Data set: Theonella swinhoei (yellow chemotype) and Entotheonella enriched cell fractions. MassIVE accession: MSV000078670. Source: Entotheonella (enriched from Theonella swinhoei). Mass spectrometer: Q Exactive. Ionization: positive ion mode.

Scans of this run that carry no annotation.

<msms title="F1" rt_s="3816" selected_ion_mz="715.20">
<peak_list>
<ion mz="149.023" y="69"/>
<ion mz="157.122" y="38"/>
<ion mz="175.133" y="100"/>
<ion mz="187.075" y="27"/>
<ion mz="225.091" y="54"/>
<ion mz="227.200" y="60"/>
<ion mz="233.175" y="44"/>
<ion mz="251.106" y="30"/>
<ion mz="447.293" y="20"/>
<ion mz="621.418" y="19"/>
</peak_list>
</msms>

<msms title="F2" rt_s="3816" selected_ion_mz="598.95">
<peak_list>
<ion mz="149.023" y="34"/>
<ion mz="157.122" y="41"/>
<ion mz="175.133" y="100"/>
<ion mz="233.174" y="34"/>
<ion mz="313.274" y="26"/>
<ion mz="325.273" y="52"/>
<ion mz="326.277" y="16"/>
<ion mz="327.289" y="53"/>
<ion mz="447.293" y="14"/>
<ion mz="505.334" y="13"/>
</peak_list>
</msms>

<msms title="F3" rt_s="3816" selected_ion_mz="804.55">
<peak_list>
<ion mz="171.005" y="4"/>
<ion mz="175.133" y="7"/>
<ion mz="184.073" y="12"/>
<ion mz="189.016" y="5"/>
<ion mz="233.175" y="3"/>
<ion mz="301.141" y="29"/>
<ion mz="302.144" y="7"/>
<ion mz="413.266" y="100"/>
<ion mz="414.269" y="33"/>
<ion mz="415.272" y="6"/>
</peak_list>
</msms>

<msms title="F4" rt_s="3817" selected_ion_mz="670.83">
<peak_list>
<ion mz="149.023" y="51"/>
<ion mz="175.133" y="26"/>
<ion mz="227.200" y="23"/>
<ion mz="278.284" y="52"/>
<ion mz="296.294" y="100"/>
<ion mz="297.298" y="24"/>
<ion mz="314.305" y="38"/>
<ion mz="341.305" y="18"/>
<ion mz="634.613" y="18"/>
<ion mz="652.623" y="20"/>
</peak_list>
</msms>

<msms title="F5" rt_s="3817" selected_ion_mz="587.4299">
<peak_list>
<ion mz="123.117" y="5"/>
<ion mz="157.122" y="8"/>
<ion mz="175.133" y="19"/>
<ion mz="227.201" y="7"/>
<ion mz="233.175" y="7"/>
<ion mz="313.273" y="100"/>
<ion mz="314.277" y="26"/>
<ion mz="413.265" y="8"/>
<ion mz="551.497" y="17"/>
<ion mz="552.503" y="7"/>
</peak_list>
</msms>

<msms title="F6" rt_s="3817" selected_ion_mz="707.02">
<peak_list>
<ion mz="175.133" y="14"/>
<ion mz="233.175" y="8"/>
<ion mz="327.078" y="100"/>
<ion mz="328.081" y="22"/>
<ion mz="453.218" y="95"/>
<ion mz="454.221" y="32"/>
<ion mz="579.360" y="62"/>
<ion mz="580.363" y="31"/>
<ion mz="581.365" y="8"/>
<ion mz="705.499" y="18"/>
</peak_list>
</msms>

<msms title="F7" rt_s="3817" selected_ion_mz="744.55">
<peak_list>
<ion mz="157.122" y="41"/>
<ion mz="175.133" y="100"/>
<ion mz="184.073" y="41"/>
<ion mz="233.174" y="46"/>
<ion mz="285.009" y="39"/>
<ion mz="299.061" y="78"/>
<ion mz="300.062" y="47"/>
<ion mz="301.059" y="29"/>
<ion mz="359.029" y="41"/>
<ion mz="689.469" y="40"/>
</peak_list>
</msms>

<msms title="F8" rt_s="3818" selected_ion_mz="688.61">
<peak_list>
<ion mz="149.023" y="88"/>
<ion mz="157.122" y="30"/>
<ion mz="167.034" y="12"/>
<ion mz="175.133" y="74"/>
<ion mz="233.174" y="36"/>
<ion mz="313.273" y="100"/>
<ion mz="314.277" y="20"/>
<ion mz="341.305" y="96"/>
<ion mz="342.308" y="22"/>
<ion mz="579.537" y="11"/>
</peak_list>
</msms>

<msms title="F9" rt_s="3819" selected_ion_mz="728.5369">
<peak_list>
<ion mz="157.122" y="37"/>
<ion mz="175.133" y="100"/>
<ion mz="225.043" y="24"/>
<ion mz="233.175" y="50"/>
<ion mz="285.009" y="24"/>
<ion mz="299.061" y="40"/>
<ion mz="355.070" y="20"/>
<ion mz="359.028" y="22"/>
<ion mz="549.313" y="22"/>
<ion mz="675.452" y="21"/>
</peak_list>
</msms>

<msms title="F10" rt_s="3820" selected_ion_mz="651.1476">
<peak_list>
<ion mz="149.024" y="12"/>
<ion mz="157.122" y="42"/>
<ion mz="159.138" y="9"/>
<ion mz="175.133" y="100"/>
<ion mz="176.136" y="10"/>
<ion mz="233.175" y="47"/>
<ion mz="313.273" y="11"/>
<ion mz="341.305" y="9"/>
<ion mz="343.055" y="24"/>
<ion mz="469.196" y="18"/>
</peak_list>
</msms>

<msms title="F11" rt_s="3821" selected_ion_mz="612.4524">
<peak_list>
<ion mz="157.122" y="43"/>
<ion mz="175.133" y="100"/>
<ion mz="227.200" y="75"/>
<ion mz="233.175" y="42"/>
<ion mz="285.009" y="67"/>
<ion mz="299.061" y="41"/>
<ion mz="325.273" y="55"/>
<ion mz="327.289" y="55"/>
<ion mz="339.289" y="49"/>
<ion mz="355.070" y="50"/>
</peak_list>
</msms>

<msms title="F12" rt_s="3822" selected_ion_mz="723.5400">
<peak_list>
<ion mz="175.133" y="24"/>
<ion mz="233.175" y="12"/>
<ion mz="327.078" y="51"/>
<ion mz="328.081" y="11"/>
<ion mz="453.219" y="85"/>
<ion mz="454.222" y="28"/>
<ion mz="579.360" y="100"/>
<ion mz="580.363" y="50"/>
<ion mz="705.500" y="62"/>
<ion mz="706.503" y="36"/>
</peak_list>
</msms>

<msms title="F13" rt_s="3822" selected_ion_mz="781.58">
<peak_list>
<ion mz="175.133" y="71"/>
<ion mz="225.043" y="29"/>
<ion mz="233.175" y="30"/>
<ion mz="285.009" y="36"/>
<ion mz="299.061" y="52"/>
<ion mz="355.070" y="29"/>
<ion mz="359.028" y="28"/>
<ion mz="393.297" y="100"/>
<ion mz="413.266" y="51"/>
<ion mz="433.183" y="32"/>
</peak_list>
</msms>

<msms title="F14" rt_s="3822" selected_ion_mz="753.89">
<peak_list>
<ion mz="175.133" y="48"/>
<ion mz="225.042" y="44"/>
<ion mz="285.009" y="94"/>
<ion mz="286.009" y="34"/>
<ion mz="299.061" y="100"/>
<ion mz="300.062" y="43"/>
<ion mz="301.059" y="32"/>
<ion mz="355.069" y="59"/>
<ion mz="359.028" y="54"/>
<ion mz="360.028" y="34"/>
</peak_list>
</msms>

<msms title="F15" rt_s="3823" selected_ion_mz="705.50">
<peak_list>
<ion mz="175.133" y="9"/>
<ion mz="327.078" y="95"/>
<ion mz="328.081" y="21"/>
<ion mz="453.219" y="100"/>
<ion mz="454.222" y="31"/>
<ion mz="455.226" y="4"/>
<ion mz="579.359" y="72"/>
<ion mz="580.363" y="30"/>
<ion mz="581.369" y="6"/>
<ion mz="705.499" y="21"/>
</peak_list>
</msms>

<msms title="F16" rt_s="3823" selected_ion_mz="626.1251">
<peak_list>
<ion mz="149.023" y="63"/>
<ion mz="157.122" y="38"/>
<ion mz="175.133" y="86"/>
<ion mz="227.200" y="100"/>
<ion mz="233.175" y="38"/>
<ion mz="325.274" y="30"/>
<ion mz="327.289" y="13"/>
<ion mz="339.289" y="12"/>
<ion mz="341.305" y="19"/>
<ion mz="593.548" y="15"/>
</peak_list>
</msms>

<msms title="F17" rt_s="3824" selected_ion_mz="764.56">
<peak_list>
<ion mz="175.133" y="50"/>
<ion mz="225.043" y="51"/>
<ion mz="285.009" y="77"/>
<ion mz="299.061" y="100"/>
<ion mz="327.078" y="32"/>
<ion mz="355.070" y="66"/>
<ion mz="359.028" y="56"/>
<ion mz="453.219" y="61"/>
<ion mz="579.360" y="65"/>
<ion mz="705.500" y="38"/>
</peak_list>
</msms>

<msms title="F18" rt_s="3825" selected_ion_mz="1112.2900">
<peak_list>
<ion mz="239.095" y="61"/>
<ion mz="285.009" y="64"/>
<ion mz="299.061" y="100"/>
<ion mz="355.069" y="41"/>
<ion mz="359.028" y="95"/>
<ion mz="360.028" y="28"/>
<ion mz="453.219" y="32"/>
<ion mz="579.359" y="57"/>
<ion mz="705.500" y="74"/>
<ion mz="706.504" y="30"/>
</peak_list>
</msms>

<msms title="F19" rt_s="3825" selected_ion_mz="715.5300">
<peak_list>
<ion mz="149.023" y="75"/>
<ion mz="157.122" y="40"/>
<ion mz="175.133" y="100"/>
<ion mz="187.075" y="34"/>
<ion mz="225.091" y="70"/>
<ion mz="227.200" y="66"/>
<ion mz="233.174" y="56"/>
<ion mz="251.107" y="29"/>
<ion mz="447.293" y="26"/>
<ion mz="505.333" y="22"/>
</peak_list>
</msms>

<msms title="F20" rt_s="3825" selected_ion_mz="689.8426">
<peak_list>
<ion mz="149.023" y="58"/>
<ion mz="157.122" y="38"/>
<ion mz="175.133" y="100"/>
<ion mz="233.175" y="48"/>
<ion mz="313.273" y="65"/>
<ion mz="314.277" y="17"/>
<ion mz="341.305" y="71"/>
<ion mz="342.308" y="21"/>
<ion mz="413.266" y="18"/>
<ion mz="621.418" y="14"/>
</peak_list>
</msms>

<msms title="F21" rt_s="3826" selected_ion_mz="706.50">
<peak_list>
<ion mz="175.133" y="9"/>
<ion mz="327.078" y="96"/>
<ion mz="328.081" y="23"/>
<ion mz="453.218" y="100"/>
<ion mz="454.222" y="37"/>
<ion mz="455.226" y="7"/>
<ion mz="579.360" y="59"/>
<ion mz="580.362" y="30"/>
<ion mz="581.366" y="8"/>
<ion mz="706.505" y="14"/>
</peak_list>
</msms>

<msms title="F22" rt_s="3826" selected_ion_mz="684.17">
<peak_list>
<ion mz="149.023" y="50"/>
<ion mz="157.122" y="38"/>
<ion mz="175.133" y="100"/>
<ion mz="233.175" y="44"/>
<ion mz="285.009" y="24"/>
<ion mz="296.294" y="20"/>
<ion mz="299.061" y="17"/>
<ion mz="355.070" y="16"/>
<ion mz="359.028" y="43"/>
<ion mz="679.459" y="18"/>
</peak_list>
</msms>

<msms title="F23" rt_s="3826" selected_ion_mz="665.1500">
<peak_list>
<ion mz="157.122" y="46"/>
<ion mz="175.133" y="100"/>
<ion mz="233.175" y="41"/>
<ion mz="256.263" y="18"/>
<ion mz="285.010" y="17"/>
<ion mz="311.294" y="17"/>
<ion mz="359.028" y="68"/>
<ion mz="361.273" y="19"/>
<ion mz="495.265" y="45"/>
<ion mz="496.270" y="17"/>
</peak_list>
</msms>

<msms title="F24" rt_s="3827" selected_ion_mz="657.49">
<peak_list>
<ion mz="157.122" y="40"/>
<ion mz="159.138" y="10"/>
<ion mz="175.133" y="100"/>
<ion mz="227.200" y="30"/>
<ion mz="233.174" y="43"/>
<ion mz="389.251" y="12"/>
<ion mz="447.292" y="17"/>
<ion mz="505.335" y="19"/>
<ion mz="563.380" y="14"/>
<ion mz="621.417" y="16"/>
</peak_list>
</msms>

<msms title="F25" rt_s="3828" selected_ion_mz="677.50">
<peak_list>
<ion mz="149.023" y="16"/>
<ion mz="157.122" y="45"/>
<ion mz="175.133" y="100"/>
<ion mz="233.175" y="41"/>
<ion mz="439.150" y="13"/>
<ion mz="447.293" y="14"/>
<ion mz="505.334" y="17"/>
<ion mz="563.377" y="19"/>
<ion mz="565.291" y="13"/>
<ion mz="621.433" y="17"/>
</peak_list>
</msms>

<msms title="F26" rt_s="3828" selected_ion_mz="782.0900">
<peak_list>
<ion mz="175.133" y="39"/>
<ion mz="233.174" y="18"/>
<ion mz="270.070" y="15"/>
<ion mz="271.078" y="34"/>
<ion mz="393.297" y="100"/>
<ion mz="413.266" y="48"/>
<ion mz="415.176" y="28"/>
<ion mz="433.183" y="72"/>
<ion mz="434.186" y="23"/>
<ion mz="447.292" y="15"/>
</peak_list>
</msms>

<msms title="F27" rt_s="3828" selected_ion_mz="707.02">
<peak_list>
<ion mz="175.133" y="10"/>
<ion mz="327.078" y="100"/>
<ion mz="328.081" y="23"/>
<ion mz="453.218" y="97"/>
<ion mz="454.222" y="34"/>
<ion mz="455.226" y="8"/>
<ion mz="579.360" y="57"/>
<ion mz="580.363" y="30"/>
<ion mz="581.367" y="7"/>
<ion mz="705.500" y="16"/>
</peak_list>
</msms>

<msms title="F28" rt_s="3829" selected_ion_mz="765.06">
<peak_list>
<ion mz="175.133" y="35"/>
<ion mz="225.043" y="55"/>
<ion mz="285.009" y="72"/>
<ion mz="299.061" y="100"/>
<ion mz="327.078" y="33"/>
<ion mz="355.069" y="67"/>
<ion mz="359.028" y="62"/>
<ion mz="453.219" y="56"/>
<ion mz="579.360" y="59"/>
<ion mz="705.500" y="34"/>
</peak_list>
</msms>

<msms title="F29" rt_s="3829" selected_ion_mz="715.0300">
<peak_list>
<ion mz="149.023" y="68"/>
<ion mz="149.132" y="26"/>
<ion mz="157.122" y="36"/>
<ion mz="175.133" y="86"/>
<ion mz="187.075" y="42"/>
<ion mz="225.091" y="100"/>
<ion mz="227.200" y="51"/>
<ion mz="233.175" y="45"/>
<ion mz="251.107" y="29"/>
<ion mz="317.190" y="48"/>
</peak_list>
</msms>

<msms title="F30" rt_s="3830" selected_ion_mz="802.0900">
<peak_list>
<ion mz="167.034" y="8"/>
<ion mz="168.037" y="2"/>
<ion mz="171.005" y="3"/>
<ion mz="175.133" y="4"/>
<ion mz="184.073" y="7"/>
<ion mz="189.016" y="4"/>
<ion mz="301.141" y="26"/>
<ion mz="302.144" y="2"/>
<ion mz="413.266" y="100"/>
<ion mz="414.269" y="12"/>
</peak_list>
</msms>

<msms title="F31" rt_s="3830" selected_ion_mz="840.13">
<peak_list>
<ion mz="175.133" y="74"/>
<ion mz="233.174" y="33"/>
<ion mz="271.078" y="100"/>
<ion mz="415.176" y="29"/>
<ion mz="433.183" y="91"/>
<ion mz="434.186" y="32"/>
<ion mz="621.417" y="24"/>
<ion mz="679.460" y="25"/>
<ion mz="737.502" y="26"/>
<ion mz="795.541" y="26"/>
</peak_list>
</msms>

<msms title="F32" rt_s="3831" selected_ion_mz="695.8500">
<peak_list>
<ion mz="149.023" y="79"/>
<ion mz="157.086" y="35"/>
<ion mz="157.122" y="36"/>
<ion mz="175.133" y="100"/>
<ion mz="233.175" y="48"/>
<ion mz="413.266" y="36"/>
<ion mz="447.292" y="24"/>
<ion mz="505.334" y="23"/>
<ion mz="563.376" y="21"/>
<ion mz="621.423" y="21"/>
</peak_list>
</msms>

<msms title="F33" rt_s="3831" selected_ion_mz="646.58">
<peak_list>
<ion mz="147.117" y="23"/>
<ion mz="157.122" y="15"/>
<ion mz="175.133" y="34"/>
<ion mz="201.164" y="13"/>
<ion mz="291.114" y="17"/>
<ion mz="347.177" y="57"/>
<ion mz="385.229" y="19"/>
<ion mz="441.291" y="100"/>
<ion mz="442.295" y="25"/>
<ion mz="591.395" y="28"/>
</peak_list>
</msms>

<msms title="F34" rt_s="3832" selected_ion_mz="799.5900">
<peak_list>
<ion mz="167.034" y="100"/>
<ion mz="168.037" y="11"/>
<ion mz="175.133" y="13"/>
<ion mz="225.043" y="6"/>
<ion mz="233.175" y="9"/>
<ion mz="271.078" y="17"/>
<ion mz="415.176" y="12"/>
<ion mz="433.183" y="30"/>
<ion mz="434.185" y="7"/>
<ion mz="795.540" y="8"/>
</peak_list>
</msms>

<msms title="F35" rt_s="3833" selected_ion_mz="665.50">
<peak_list>
<ion mz="157.122" y="20"/>
<ion mz="175.133" y="48"/>
<ion mz="233.174" y="19"/>
<ion mz="359.028" y="31"/>
<ion mz="361.273" y="16"/>
<ion mz="439.203" y="42"/>
<ion mz="440.206" y="16"/>
<ion mz="495.266" y="100"/>
<ion mz="496.269" y="51"/>
<ion mz="551.328" y="15"/>
</peak_list>
</msms>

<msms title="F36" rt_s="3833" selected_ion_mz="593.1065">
<peak_list>
<ion mz="175.133" y="12"/>
<ion mz="239.095" y="7"/>
<ion mz="285.009" y="25"/>
<ion mz="299.061" y="21"/>
<ion mz="309.326" y="22"/>
<ion mz="310.310" y="100"/>
<ion mz="311.313" y="24"/>
<ion mz="327.337" y="10"/>
<ion mz="339.289" y="7"/>
<ion mz="355.070" y="13"/>
</peak_list>
</msms>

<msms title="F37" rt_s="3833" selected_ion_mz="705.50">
<peak_list>
<ion mz="175.133" y="8"/>
<ion mz="327.078" y="99"/>
<ion mz="328.081" y="20"/>
<ion mz="453.219" y="100"/>
<ion mz="454.222" y="34"/>
<ion mz="455.225" y="5"/>
<ion mz="495.265" y="11"/>
<ion mz="579.359" y="65"/>
<ion mz="580.364" y="31"/>
<ion mz="705.500" y="20"/>
</peak_list>
</msms>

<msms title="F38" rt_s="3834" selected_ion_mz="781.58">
<peak_list>
<ion mz="175.133" y="55"/>
<ion mz="233.175" y="28"/>
<ion mz="270.070" y="22"/>
<ion mz="271.078" y="44"/>
<ion mz="299.061" y="18"/>
<ion mz="393.297" y="100"/>
<ion mz="413.266" y="46"/>
<ion mz="415.176" y="38"/>
<ion mz="433.183" y="93"/>
<ion mz="434.186" y="28"/>
</peak_list>
</msms>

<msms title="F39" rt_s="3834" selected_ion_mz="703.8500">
<peak_list>
<ion mz="149.023" y="3"/>
<ion mz="175.133" y="6"/>
<ion mz="327.078" y="83"/>
<ion mz="439.204" y="3"/>
<ion mz="453.219" y="100"/>
<ion mz="454.220" y="3"/>
<ion mz="495.266" y="13"/>
<ion mz="551.326" y="4"/>
<ion mz="579.360" y="78"/>
<ion mz="580.364" y="4"/>
</peak_list>
</msms>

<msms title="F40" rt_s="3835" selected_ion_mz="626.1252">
<peak_list>
<ion mz="149.023" y="71"/>
<ion mz="157.122" y="40"/>
<ion mz="167.034" y="10"/>
<ion mz="175.133" y="95"/>
<ion mz="227.200" y="100"/>
<ion mz="233.174" y="35"/>
<ion mz="327.288" y="10"/>
<ion mz="339.289" y="13"/>
<ion mz="505.335" y="11"/>
<ion mz="563.376" y="13"/>
</peak_list>
</msms>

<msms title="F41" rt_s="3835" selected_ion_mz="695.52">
<peak_list>
<ion mz="149.023" y="67"/>
<ion mz="157.086" y="32"/>
<ion mz="157.122" y="40"/>
<ion mz="175.133" y="100"/>
<ion mz="233.175" y="47"/>
<ion mz="413.266" y="37"/>
<ion mz="447.291" y="21"/>
<ion mz="505.334" y="21"/>
<ion mz="621.424" y="21"/>
<ion mz="693.563" y="25"/>
</peak_list>
</msms>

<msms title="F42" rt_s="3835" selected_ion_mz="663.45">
<peak_list>
<ion mz="157.122" y="5"/>
<ion mz="175.133" y="10"/>
<ion mz="383.140" y="7"/>
<ion mz="439.203" y="37"/>
<ion mz="440.206" y="11"/>
<ion mz="495.266" y="100"/>
<ion mz="496.269" y="36"/>
<ion mz="497.272" y="6"/>
<ion mz="551.328" y="17"/>
<ion mz="552.332" y="7"/>
</peak_list>
</msms>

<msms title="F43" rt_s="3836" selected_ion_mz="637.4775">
<peak_list>
<ion mz="149.023" y="27"/>
<ion mz="157.122" y="40"/>
<ion mz="175.133" y="100"/>
<ion mz="233.175" y="46"/>
<ion mz="271.079" y="12"/>
<ion mz="389.251" y="19"/>
<ion mz="447.293" y="26"/>
<ion mz="505.333" y="21"/>
<ion mz="563.377" y="20"/>
<ion mz="621.418" y="23"/>
</peak_list>
</msms>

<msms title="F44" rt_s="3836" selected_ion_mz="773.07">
<peak_list>
<ion mz="175.133" y="100"/>
<ion mz="184.073" y="24"/>
<ion mz="225.043" y="26"/>
<ion mz="233.175" y="52"/>
<ion mz="285.009" y="29"/>
<ion mz="299.061" y="38"/>
<ion mz="355.069" y="19"/>
<ion mz="359.028" y="18"/>
<ion mz="383.204" y="32"/>
<ion mz="413.266" y="21"/>
</peak_list>
</msms>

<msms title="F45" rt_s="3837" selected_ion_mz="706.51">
<peak_list>
<ion mz="327.078" y="100"/>
<ion mz="328.081" y="21"/>
<ion mz="439.203" y="13"/>
<ion mz="453.219" y="92"/>
<ion mz="454.222" y="34"/>
<ion mz="495.266" y="50"/>
<ion mz="496.269" y="17"/>
<ion mz="551.328" y="18"/>
<ion mz="579.360" y="57"/>
<ion mz="580.363" y="30"/>
</peak_list>
</msms>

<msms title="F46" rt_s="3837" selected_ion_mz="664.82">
<peak_list>
<ion mz="175.133" y="6"/>
<ion mz="327.078" y="3"/>
<ion mz="383.141" y="10"/>
<ion mz="439.203" y="39"/>
<ion mz="440.206" y="13"/>
<ion mz="495.266" y="100"/>
<ion mz="496.269" y="42"/>
<ion mz="497.273" y="8"/>
<ion mz="551.328" y="17"/>
<ion mz="552.332" y="8"/>
</peak_list>
</msms>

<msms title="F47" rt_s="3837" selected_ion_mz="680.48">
<peak_list>
<ion mz="175.133" y="6"/>
<ion mz="381.138" y="5"/>
<ion mz="439.203" y="19"/>
<ion mz="440.207" y="5"/>
<ion mz="495.266" y="100"/>
<ion mz="496.269" y="35"/>
<ion mz="497.273" y="5"/>
<ion mz="551.329" y="46"/>
<ion mz="552.332" y="21"/>
<ion mz="607.392" y="10"/>
</peak_list>
</msms>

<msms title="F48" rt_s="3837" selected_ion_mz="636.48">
<peak_list>
<ion mz="149.023" y="20"/>
<ion mz="157.122" y="41"/>
<ion mz="159.138" y="9"/>
<ion mz="175.133" y="100"/>
<ion mz="176.136" y="10"/>
<ion mz="233.175" y="44"/>
<ion mz="271.079" y="12"/>
<ion mz="291.215" y="9"/>
<ion mz="309.228" y="8"/>
<ion mz="525.178" y="7"/>
</peak_list>
</msms>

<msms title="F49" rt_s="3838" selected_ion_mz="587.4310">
<peak_list>
<ion mz="157.122" y="41"/>
<ion mz="175.133" y="72"/>
<ion mz="227.200" y="19"/>
<ion mz="228.204" y="19"/>
<ion mz="233.175" y="21"/>
<ion mz="313.273" y="100"/>
<ion mz="314.278" y="24"/>
<ion mz="327.288" y="20"/>
<ion mz="413.266" y="28"/>
<ion mz="551.502" y="25"/>
</peak_list>
</msms>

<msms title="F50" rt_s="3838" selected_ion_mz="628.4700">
<peak_list>
<ion mz="149.023" y="54"/>
<ion mz="157.122" y="23"/>
<ion mz="175.133" y="43"/>
<ion mz="227.200" y="100"/>
<ion mz="228.204" y="13"/>
<ion mz="233.174" y="15"/>
<ion mz="327.289" y="8"/>
<ion mz="341.305" y="7"/>
<ion mz="355.319" y="6"/>
<ion mz="593.549" y="8"/>
</peak_list>
</msms>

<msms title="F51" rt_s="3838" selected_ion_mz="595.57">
<peak_list>
<ion mz="175.133" y="5"/>
<ion mz="285.009" y="7"/>
<ion mz="299.062" y="11"/>
<ion mz="309.326" y="21"/>
<ion mz="310.309" y="100"/>
<ion mz="311.313" y="29"/>
<ion mz="312.317" y="4"/>
<ion mz="327.336" y="10"/>
<ion mz="339.289" y="11"/>
<ion mz="355.070" y="4"/>
</peak_list>
</msms>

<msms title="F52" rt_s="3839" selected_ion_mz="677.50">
<peak_list>
<ion mz="149.024" y="19"/>
<ion mz="157.122" y="40"/>
<ion mz="175.133" y="100"/>
<ion mz="233.175" y="42"/>
<ion mz="383.086" y="19"/>
<ion mz="439.150" y="27"/>
<ion mz="495.211" y="22"/>
<ion mz="563.376" y="18"/>
<ion mz="565.289" y="25"/>
<ion mz="621.335" y="18"/>
</peak_list>
</msms>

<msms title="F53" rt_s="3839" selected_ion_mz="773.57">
<peak_list>
<ion mz="175.133" y="100"/>
<ion mz="184.074" y="20"/>
<ion mz="225.043" y="18"/>
<ion mz="233.175" y="47"/>
<ion mz="285.008" y="16"/>
<ion mz="299.061" y="26"/>
<ion mz="383.204" y="21"/>
<ion mz="413.266" y="15"/>
<ion mz="621.420" y="14"/>
<ion mz="679.459" y="14"/>
</peak_list>
</msms>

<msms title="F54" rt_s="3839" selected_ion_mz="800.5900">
<peak_list>
<ion mz="167.034" y="100"/>
<ion mz="168.037" y="12"/>
<ion mz="175.133" y="21"/>
<ion mz="184.073" y="17"/>
<ion mz="225.041" y="5"/>
<ion mz="233.174" y="11"/>
<ion mz="279.158" y="3"/>
<ion mz="285.010" y="3"/>
<ion mz="299.061" y="9"/>
<ion mz="795.541" y="6"/>
</peak_list>
</msms>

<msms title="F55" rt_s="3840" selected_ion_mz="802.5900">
<peak_list>
<ion mz="167.034" y="3"/>
<ion mz="171.005" y="3"/>
<ion mz="175.133" y="4"/>
<ion mz="184.074" y="9"/>
<ion mz="189.016" y="4"/>
<ion mz="301.141" y="27"/>
<ion mz="302.144" y="4"/>
<ion mz="413.266" y="100"/>
<ion mz="414.269" y="19"/>
<ion mz="685.434" y="4"/>
</peak_list>
</msms>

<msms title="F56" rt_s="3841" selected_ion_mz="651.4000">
<peak_list>
<ion mz="343.055" y="16"/>
<ion mz="347.177" y="7"/>
<ion mz="348.180" y="12"/>
<ion mz="349.183" y="6"/>
<ion mz="442.295" y="20"/>
<ion mz="443.298" y="18"/>
<ion mz="469.197" y="10"/>
<ion mz="593.402" y="8"/>
<ion mz="648.462" y="16"/>
<ion mz="649.465" y="100"/>
</peak_list>
</msms>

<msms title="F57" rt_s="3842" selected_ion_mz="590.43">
<peak_list>
<ion mz="163.148" y="9"/>
<ion mz="175.133" y="100"/>
<ion mz="177.164" y="37"/>
<ion mz="179.179" y="10"/>
<ion mz="189.164" y="8"/>
<ion mz="233.175" y="43"/>
<ion mz="273.258" y="17"/>
<ion mz="285.009" y="8"/>
<ion mz="294.279" y="22"/>
<ion mz="413.266" y="35"/>
</peak_list>
</msms>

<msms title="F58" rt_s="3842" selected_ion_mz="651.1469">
<peak_list>
<ion mz="343.055" y="14"/>
<ion mz="347.177" y="14"/>
<ion mz="348.180" y="18"/>
<ion mz="441.291" y="15"/>
<ion mz="442.295" y="35"/>
<ion mz="443.298" y="14"/>
<ion mz="469.196" y="9"/>
<ion mz="592.400" y="11"/>
<ion mz="648.462" y="100"/>
<ion mz="649.465" y="80"/>
</peak_list>
</msms>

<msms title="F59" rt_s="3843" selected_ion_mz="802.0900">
<peak_list>
<ion mz="167.034" y="9"/>
<ion mz="168.037" y="3"/>
<ion mz="175.133" y="6"/>
<ion mz="184.073" y="9"/>
<ion mz="189.016" y="4"/>
<ion mz="233.175" y="3"/>
<ion mz="301.141" y="26"/>
<ion mz="413.266" y="100"/>
<ion mz="414.269" y="12"/>
<ion mz="685.435" y="5"/>
</peak_list>
</msms>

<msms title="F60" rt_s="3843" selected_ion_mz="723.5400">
<peak_list>
<ion mz="175.133" y="30"/>
<ion mz="327.078" y="32"/>
<ion mz="439.203" y="23"/>
<ion mz="453.219" y="46"/>
<ion mz="495.266" y="100"/>
<ion mz="496.269" y="35"/>
<ion mz="551.329" y="40"/>
<ion mz="579.360" y="51"/>
<ion mz="580.364" y="25"/>
<ion mz="705.501" y="29"/>
</peak_list>
</msms>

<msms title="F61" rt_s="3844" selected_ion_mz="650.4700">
<peak_list>
<ion mz="291.114" y="6"/>
<ion mz="343.055" y="8"/>
<ion mz="347.177" y="14"/>
<ion mz="348.180" y="12"/>
<ion mz="441.292" y="13"/>
<ion mz="442.295" y="26"/>
<ion mz="443.298" y="6"/>
<ion mz="592.399" y="8"/>
<ion mz="647.460" y="6"/>
<ion mz="648.462" y="100"/>
</peak_list>
</msms>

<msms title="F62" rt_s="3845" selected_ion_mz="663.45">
<peak_list>
<ion mz="175.133" y="3"/>
<ion mz="383.140" y="8"/>
<ion mz="384.145" y="2"/>
<ion mz="439.203" y="39"/>
<ion mz="440.206" y="12"/>
<ion mz="495.266" y="100"/>
<ion mz="496.269" y="36"/>
<ion mz="497.273" y="6"/>
<ion mz="551.329" y="16"/>
<ion mz="552.332" y="7"/>
</peak_list>
</msms>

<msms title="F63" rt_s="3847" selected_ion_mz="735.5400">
<peak_list>
<ion mz="157.122" y="44"/>
<ion mz="175.133" y="100"/>
<ion mz="184.073" y="41"/>
<ion mz="233.174" y="45"/>
<ion mz="299.062" y="33"/>
<ion mz="327.078" y="44"/>
<ion mz="453.219" y="62"/>
<ion mz="579.359" y="34"/>
<ion mz="593.375" y="70"/>
<ion mz="719.516" y="73"/>
</peak_list>
</msms>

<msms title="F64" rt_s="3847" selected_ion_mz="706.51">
<peak_list>
<ion mz="327.078" y="55"/>
<ion mz="328.081" y="13"/>
<ion mz="439.203" y="28"/>
<ion mz="453.219" y="46"/>
<ion mz="454.222" y="18"/>
<ion mz="495.266" y="100"/>
<ion mz="496.269" y="41"/>
<ion mz="551.329" y="32"/>
<ion mz="552.331" y="14"/>
<ion mz="579.359" y="26"/>
</peak_list>
</msms>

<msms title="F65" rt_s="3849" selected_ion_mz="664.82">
<peak_list>
<ion mz="175.133" y="7"/>
<ion mz="359.028" y="6"/>
<ion mz="383.141" y="9"/>
<ion mz="439.203" y="42"/>
<ion mz="440.206" y="13"/>
<ion mz="495.266" y="100"/>
<ion mz="496.269" y="43"/>
<ion mz="497.272" y="8"/>
<ion mz="551.328" y="16"/>
<ion mz="552.331" y="9"/>
</peak_list>
</msms>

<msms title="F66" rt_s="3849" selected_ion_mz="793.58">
<peak_list>
<ion mz="175.133" y="79"/>
<ion mz="223.063" y="18"/>
<ion mz="225.043" y="38"/>
<ion mz="233.175" y="40"/>
<ion mz="268.977" y="15"/>
<ion mz="285.009" y="100"/>
<ion mz="299.061" y="92"/>
<ion mz="355.070" y="77"/>
<ion mz="359.028" y="76"/>
<ion mz="737.499" y="15"/>
</peak_list>
</msms>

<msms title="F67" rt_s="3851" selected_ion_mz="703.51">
<peak_list>
<ion mz="149.023" y="11"/>
<ion mz="175.133" y="21"/>
<ion mz="233.175" y="10"/>
<ion mz="312.326" y="11"/>
<ion mz="327.078" y="89"/>
<ion mz="439.203" y="17"/>
<ion mz="453.219" y="100"/>
<ion mz="495.265" y="71"/>
<ion mz="551.328" y="24"/>
<ion mz="579.360" y="67"/>
</peak_list>
</msms>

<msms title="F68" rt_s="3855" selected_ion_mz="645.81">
<peak_list>
<ion mz="147.117" y="14"/>
<ion mz="175.133" y="8"/>
<ion mz="189.164" y="9"/>
<ion mz="291.114" y="18"/>
<ion mz="347.177" y="46"/>
<ion mz="385.229" y="18"/>
<ion mz="403.239" y="9"/>
<ion mz="423.208" y="5"/>
<ion mz="441.291" y="100"/>
<ion mz="591.396" y="27"/>
</peak_list>
</msms>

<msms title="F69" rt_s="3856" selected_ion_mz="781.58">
<peak_list>
<ion mz="175.133" y="100"/>
<ion mz="225.043" y="32"/>
<ion mz="233.175" y="49"/>
<ion mz="285.009" y="32"/>
<ion mz="299.061" y="38"/>
<ion mz="355.070" y="28"/>
<ion mz="359.028" y="26"/>
<ion mz="393.297" y="64"/>
<ion mz="413.265" y="27"/>
<ion mz="505.334" y="23"/>
</peak_list>
</msms>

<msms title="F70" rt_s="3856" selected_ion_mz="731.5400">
<peak_list>
<ion mz="171.080" y="47"/>
<ion mz="175.133" y="47"/>
<ion mz="187.075" y="30"/>
<ion mz="199.075" y="100"/>
<ion mz="213.091" y="47"/>
<ion mz="225.043" y="28"/>
<ion mz="225.091" y="41"/>
<ion mz="241.086" y="98"/>
<ion mz="299.062" y="36"/>
<ion mz="621.348" y="28"/>
</peak_list>
</msms>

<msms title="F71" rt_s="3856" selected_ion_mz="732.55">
<peak_list>
<ion mz="171.080" y="44"/>
<ion mz="175.133" y="79"/>
<ion mz="187.075" y="41"/>
<ion mz="199.075" y="100"/>
<ion mz="213.091" y="54"/>
<ion mz="225.043" y="43"/>
<ion mz="225.091" y="50"/>
<ion mz="241.086" y="95"/>
<ion mz="285.009" y="49"/>
<ion mz="299.061" y="61"/>
</peak_list>
</msms>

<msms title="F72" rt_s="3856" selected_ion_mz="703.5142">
<peak_list>
<ion mz="149.023" y="28"/>
<ion mz="157.122" y="23"/>
<ion mz="175.133" y="62"/>
<ion mz="233.175" y="29"/>
<ion mz="299.061" y="19"/>
<ion mz="312.326" y="27"/>
<ion mz="327.078" y="86"/>
<ion mz="453.219" y="100"/>
<ion mz="495.266" y="52"/>
<ion mz="579.360" y="63"/>
</peak_list>
</msms>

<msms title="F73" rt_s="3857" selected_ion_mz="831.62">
<peak_list>
<ion mz="175.133" y="96"/>
<ion mz="184.073" y="100"/>
<ion mz="225.043" y="46"/>
<ion mz="233.174" y="50"/>
<ion mz="239.095" y="23"/>
<ion mz="285.010" y="64"/>
<ion mz="299.061" y="83"/>
<ion mz="300.063" y="19"/>
<ion mz="355.069" y="66"/>
<ion mz="359.028" y="54"/>
</peak_list>
</msms>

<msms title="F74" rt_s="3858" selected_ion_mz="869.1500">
<peak_list>
<ion mz="157.122" y="3"/>
<ion mz="175.133" y="7"/>
<ion mz="225.091" y="3"/>
<ion mz="233.175" y="2"/>
<ion mz="299.062" y="3"/>
<ion mz="459.217" y="4"/>
<ion mz="519.238" y="2"/>
<ion mz="533.255" y="73"/>
<ion mz="592.268" y="45"/>
<ion mz="593.276" y="100"/>
</peak_list>
</msms>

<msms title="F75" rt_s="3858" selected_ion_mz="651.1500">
<peak_list>
<ion mz="175.133" y="15"/>
<ion mz="278.284" y="7"/>
<ion mz="343.055" y="100"/>
<ion mz="344.058" y="21"/>
<ion mz="469.196" y="58"/>
<ion mz="470.199" y="17"/>
<ion mz="595.337" y="15"/>
<ion mz="596.341" y="7"/>
<ion mz="648.462" y="11"/>
<ion mz="649.465" y="9"/>
</peak_list>
</msms>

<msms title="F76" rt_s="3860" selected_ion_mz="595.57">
<peak_list>
<ion mz="223.064" y="11"/>
<ion mz="225.043" y="18"/>
<ion mz="285.009" y="39"/>
<ion mz="286.010" y="14"/>
<ion mz="299.062" y="100"/>
<ion mz="300.062" y="29"/>
<ion mz="301.059" y="16"/>
<ion mz="325.273" y="19"/>
<ion mz="355.070" y="33"/>
<ion mz="356.070" y="15"/>
</peak_list>
</msms>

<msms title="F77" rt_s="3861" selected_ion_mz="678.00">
<peak_list>
<ion mz="149.023" y="18"/>
<ion mz="157.122" y="40"/>
<ion mz="175.133" y="100"/>
<ion mz="225.043" y="19"/>
<ion mz="233.174" y="40"/>
<ion mz="285.008" y="14"/>
<ion mz="288.290" y="27"/>
<ion mz="299.061" y="20"/>
<ion mz="495.267" y="49"/>
<ion mz="551.328" y="25"/>
</peak_list>
</msms>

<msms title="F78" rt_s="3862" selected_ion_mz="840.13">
<peak_list>
<ion mz="191.143" y="100"/>
<ion mz="192.146" y="7"/>
<ion mz="285.010" y="7"/>
<ion mz="299.061" y="7"/>
<ion mz="383.086" y="14"/>
<ion mz="509.228" y="27"/>
<ion mz="603.270" y="6"/>
<ion mz="635.368" y="24"/>
<ion mz="659.332" y="11"/>
<ion mz="785.474" y="9"/>
</peak_list>
</msms>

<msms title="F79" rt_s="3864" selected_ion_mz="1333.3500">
<peak_list>
<ion mz="281.051" y="14"/>
<ion mz="285.009" y="54"/>
<ion mz="299.061" y="100"/>
<ion mz="300.062" y="18"/>
<ion mz="344.976" y="20"/>
<ion mz="355.070" y="41"/>
<ion mz="356.070" y="9"/>
<ion mz="359.028" y="83"/>
<ion mz="360.028" y="17"/>
<ion mz="418.995" y="12"/>
</peak_list>
</msms>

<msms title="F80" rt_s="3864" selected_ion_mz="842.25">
<peak_list>
<ion mz="191.143" y="50"/>
<ion mz="223.064" y="24"/>
<ion mz="225.043" y="53"/>
<ion mz="285.009" y="89"/>
<ion mz="286.010" y="23"/>
<ion mz="299.062" y="100"/>
<ion mz="300.062" y="26"/>
<ion mz="355.070" y="50"/>
<ion mz="359.028" y="57"/>
<ion mz="360.029" y="20"/>
</peak_list>
</msms>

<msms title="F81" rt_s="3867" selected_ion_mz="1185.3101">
<peak_list>
<ion mz="281.051" y="13"/>
<ion mz="285.009" y="46"/>
<ion mz="299.061" y="100"/>
<ion mz="300.062" y="19"/>
<ion mz="341.017" y="9"/>
<ion mz="344.976" y="23"/>
<ion mz="355.070" y="33"/>
<ion mz="359.028" y="81"/>
<ion mz="360.029" y="19"/>
<ion mz="418.995" y="10"/>
</peak_list>
</msms>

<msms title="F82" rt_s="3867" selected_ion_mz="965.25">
<peak_list>
<ion mz="225.043" y="38"/>
<ion mz="239.095" y="40"/>
<ion mz="285.009" y="43"/>
<ion mz="299.062" y="100"/>
<ion mz="300.062" y="31"/>
<ion mz="301.059" y="19"/>
<ion mz="344.975" y="22"/>
<ion mz="355.070" y="26"/>
<ion mz="359.028" y="77"/>
<ion mz="360.029" y="29"/>
</peak_list>
</msms>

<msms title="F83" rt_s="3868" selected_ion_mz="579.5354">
<peak_list>
<ion mz="57.071" y="77"/>
<ion mz="59.050" y="100"/>
<ion mz="67.055" y="19"/>
<ion mz="69.071" y="23"/>
<ion mz="71.086" y="77"/>
<ion mz="81.070" y="36"/>
<ion mz="83.086" y="28"/>
<ion mz="85.102" y="41"/>
<ion mz="95.086" y="50"/>
<ion mz="109.102" y="27"/>
</peak_list>
</msms>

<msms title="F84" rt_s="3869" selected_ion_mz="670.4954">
<peak_list>
<ion mz="149.024" y="33"/>
<ion mz="227.201" y="100"/>
<ion mz="278.284" y="41"/>
<ion mz="285.009" y="41"/>
<ion mz="296.294" y="48"/>
<ion mz="299.062" y="33"/>
<ion mz="314.305" y="38"/>
<ion mz="355.070" y="33"/>
<ion mz="359.028" y="31"/>
<ion mz="361.026" y="30"/>
</peak_list>
</msms>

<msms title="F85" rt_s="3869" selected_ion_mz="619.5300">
<peak_list>
<ion mz="133.086" y="6"/>
<ion mz="135.117" y="5"/>
<ion mz="157.122" y="19"/>
<ion mz="175.133" y="40"/>
<ion mz="233.174" y="17"/>
<ion mz="477.821" y="5"/>
<ion mz="563.377" y="5"/>
<ion mz="582.542" y="8"/>
<ion mz="617.553" y="6"/>
<ion mz="619.525" y="100"/>
</peak_list>
</msms>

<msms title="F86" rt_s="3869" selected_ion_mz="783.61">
<peak_list>
<ion mz="175.133" y="45"/>
<ion mz="187.075" y="48"/>
<ion mz="225.044" y="30"/>
<ion mz="225.091" y="76"/>
<ion mz="227.107" y="28"/>
<ion mz="237.127" y="46"/>
<ion mz="299.061" y="31"/>
<ion mz="317.190" y="100"/>
<ion mz="393.297" y="71"/>
<ion mz="413.265" y="27"/>
</peak_list>
</msms>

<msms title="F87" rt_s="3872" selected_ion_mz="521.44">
<peak_list>
<ion mz="130.159" y="100"/>
<ion mz="131.163" y="10"/>
<ion mz="149.045" y="9"/>
<ion mz="167.056" y="10"/>
<ion mz="223.064" y="5"/>
<ion mz="225.043" y="9"/>
<ion mz="299.062" y="41"/>
<ion mz="300.062" y="16"/>
<ion mz="301.059" y="10"/>
<ion mz="344.976" y="9"/>
</peak_list>
</msms>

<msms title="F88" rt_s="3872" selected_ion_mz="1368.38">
<peak_list>
<ion mz="281.051" y="13"/>
<ion mz="285.010" y="88"/>
<ion mz="286.010" y="16"/>
<ion mz="299.062" y="72"/>
<ion mz="300.062" y="14"/>
<ion mz="341.017" y="12"/>
<ion mz="355.070" y="84"/>
<ion mz="356.070" y="21"/>
<ion mz="359.028" y="100"/>
<ion mz="360.028" y="22"/>
</peak_list>
</msms>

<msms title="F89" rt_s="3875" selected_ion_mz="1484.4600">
<peak_list>
<ion mz="341.017" y="11"/>
<ion mz="342.995" y="7"/>
<ion mz="344.976" y="16"/>
<ion mz="355.070" y="68"/>
<ion mz="356.070" y="17"/>
<ion mz="359.028" y="100"/>
<ion mz="360.028" y="25"/>
<ion mz="361.026" y="11"/>
<ion mz="415.036" y="7"/>
<ion mz="418.995" y="6"/>
</peak_list>
</msms>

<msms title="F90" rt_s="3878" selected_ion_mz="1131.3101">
<peak_list>
<ion mz="239.095" y="57"/>
<ion mz="285.009" y="54"/>
<ion mz="299.062" y="100"/>
<ion mz="300.062" y="38"/>
<ion mz="301.059" y="23"/>
<ion mz="355.070" y="54"/>
<ion mz="356.070" y="25"/>
<ion mz="359.028" y="90"/>
<ion mz="360.029" y="43"/>
<ion mz="361.026" y="32"/>
</peak_list>
</msms>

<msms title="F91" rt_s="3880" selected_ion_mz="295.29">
<peak_list>
<ion mz="116.144" y="2"/>
<ion mz="130.159" y="100"/>
<ion mz="131.163" y="7"/>
<ion mz="144.175" y="12"/>
</peak_list>
</msms>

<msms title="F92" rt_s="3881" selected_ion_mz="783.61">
<peak_list>
<ion mz="187.075" y="53"/>
<ion mz="223.063" y="48"/>
<ion mz="225.043" y="72"/>
<ion mz="225.091" y="100"/>
<ion mz="251.107" y="43"/>
<ion mz="285.009" y="79"/>
<ion mz="299.062" y="79"/>
<ion mz="317.190" y="70"/>
<ion mz="355.069" y="51"/>
<ion mz="359.028" y="51"/>
</peak_list>
</msms>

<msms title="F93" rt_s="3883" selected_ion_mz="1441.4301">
<peak_list>
<ion mz="299.061" y="70"/>
<ion mz="300.062" y="14"/>
<ion mz="341.017" y="11"/>
<ion mz="344.975" y="12"/>
<ion mz="355.070" y="77"/>
<ion mz="356.070" y="21"/>
<ion mz="357.068" y="9"/>
<ion mz="359.028" y="100"/>
<ion mz="360.028" y="26"/>
<ion mz="361.026" y="11"/>
</peak_list>
</msms>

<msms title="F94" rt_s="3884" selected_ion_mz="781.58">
<peak_list>
<ion mz="223.064" y="53"/>
<ion mz="225.043" y="79"/>
<ion mz="285.009" y="100"/>
<ion mz="286.010" y="26"/>
<ion mz="299.061" y="100"/>
<ion mz="300.062" y="31"/>
<ion mz="355.070" y="70"/>
<ion mz="356.070" y="26"/>
<ion mz="359.028" y="69"/>
<ion mz="360.028" y="26"/>
</peak_list>
</msms>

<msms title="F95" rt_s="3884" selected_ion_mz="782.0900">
<peak_list>
<ion mz="223.064" y="55"/>
<ion mz="225.043" y="79"/>
<ion mz="225.090" y="29"/>
<ion mz="285.009" y="98"/>
<ion mz="286.009" y="29"/>
<ion mz="299.061" y="100"/>
<ion mz="300.062" y="32"/>
<ion mz="355.070" y="69"/>
<ion mz="356.070" y="26"/>
<ion mz="359.028" y="67"/>
</peak_list>
</msms>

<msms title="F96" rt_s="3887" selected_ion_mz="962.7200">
<peak_list>
<ion mz="225.043" y="28"/>
<ion mz="239.095" y="34"/>
<ion mz="285.009" y="33"/>
<ion mz="289.216" y="59"/>
<ion mz="291.232" y="100"/>
<ion mz="292.235" y="23"/>
<ion mz="299.062" y="83"/>
<ion mz="344.976" y="23"/>
<ion mz="355.070" y="20"/>
<ion mz="359.028" y="69"/>
</peak_list>
</msms>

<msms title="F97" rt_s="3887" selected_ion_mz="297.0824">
<peak_list>
<ion mz="73.048" y="9"/>
<ion mz="91.058" y="7"/>
<ion mz="130.159" y="100"/>
<ion mz="131.163" y="10"/>
<ion mz="144.175" y="7"/>
<ion mz="266.998" y="9"/>
<ion mz="281.051" y="19"/>
<ion mz="283.030" y="64"/>
<ion mz="284.031" y="17"/>
<ion mz="285.029" y="9"/>
</peak_list>
</msms>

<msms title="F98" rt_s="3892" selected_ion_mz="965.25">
<peak_list>
<ion mz="225.043" y="37"/>
<ion mz="239.095" y="38"/>
<ion mz="285.009" y="45"/>
<ion mz="299.061" y="100"/>
<ion mz="300.062" y="31"/>
<ion mz="301.059" y="18"/>
<ion mz="344.976" y="23"/>
<ion mz="355.070" y="27"/>
<ion mz="359.028" y="78"/>
<ion mz="360.029" y="29"/>
</peak_list>
</msms>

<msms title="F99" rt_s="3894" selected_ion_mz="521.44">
<peak_list>
<ion mz="130.159" y="100"/>
<ion mz="131.163" y="11"/>
<ion mz="149.045" y="5"/>
<ion mz="167.056" y="4"/>
<ion mz="225.043" y="3"/>
<ion mz="299.062" y="17"/>
<ion mz="300.062" y="7"/>
<ion mz="301.059" y="5"/>
<ion mz="344.976" y="4"/>
</peak_list>
</msms>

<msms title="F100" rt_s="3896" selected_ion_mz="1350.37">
<peak_list>
<ion mz="281.051" y="16"/>
<ion mz="285.009" y="47"/>
<ion mz="299.061" y="100"/>
<ion mz="300.062" y="19"/>
<ion mz="344.976" y="23"/>
<ion mz="355.070" y="53"/>
<ion mz="356.070" y="13"/>
<ion mz="359.028" y="86"/>
<ion mz="360.028" y="18"/>
<ion mz="418.995" y="12"/>
</peak_list>
</msms>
